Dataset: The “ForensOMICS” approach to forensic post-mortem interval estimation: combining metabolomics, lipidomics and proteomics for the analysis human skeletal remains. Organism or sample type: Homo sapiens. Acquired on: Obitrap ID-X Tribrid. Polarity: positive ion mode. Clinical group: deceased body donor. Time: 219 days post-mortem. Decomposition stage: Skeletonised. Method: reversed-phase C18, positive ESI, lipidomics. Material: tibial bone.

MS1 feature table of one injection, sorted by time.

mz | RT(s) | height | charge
904.8290 | 4 | 1.9e5 | -
902.8141 | 5 | 1.9e5 | -
628.4986 | 11 | 6.9e5 | -
554.4619 | 11 | 5.6e5 | -
821.5687 | 11 | 5.3e5 | -
480.3894 | 11 | 4.9e5 | 1
469.3927 | 11 | 4.4e5 | 1
901.6235 | 11 | 4.1e5 | -
716.5146 | 11 | 3.9e5 | -
727.0245 | 11 | 3.9e5 | -
716.5512 | 11 | 3.9e5 | -
673.4942 | 11 | 3.6e5 | 2
705.0112 | 11 | 3.6e5 | -
1168.8480 | 11 | 3.5e5 | -
920.6860 | 11 | 3.3e5 | -
760.5402 | 11 | 3.0e5 | -
612.7602 | 11 | 2.6e5 | -
379.3615 | 11 | 2.5e5 | -
598.4520 | 11 | 2.5e5 | 1
945.6505 | 11 | 2.4e5 | -
805.5714 | 11 | 2.3e5 | 1
718.5260 | 11 | 2.2e5 | -
695.5095 | 11 | 2.2e5 | -
837.0888 | 11 | 2.2e5 | -
844.5855 | 11 | 2.2e5 | -
585.4757 | 11 | 2.1e5 | -
730.5670 | 11 | 2.1e5 | -
849.5973 | 11 | 1.9e5 | -
881.1154 | 11 | 1.9e5 | -
866.5983 | 11 | 1.8e5 | -
642.4436 | 11 | 1.8e5 | -
612.4676 | 11 | 1.8e5 | -
909.6210 | 11 | 1.7e5 | -
966.6930 | 11 | 1.7e5 | -
629.4673 | 15 | 3.3e5 | 2
1140.8169 | 15 | 2.5e5 | -
524.4517 | 15 | 2.4e5 | -
686.5400 | 15 | 2.1e5 | -
594.9461 | 15 | 2.0e5 | -
879.6098 | 17 | 6.2e5 | -
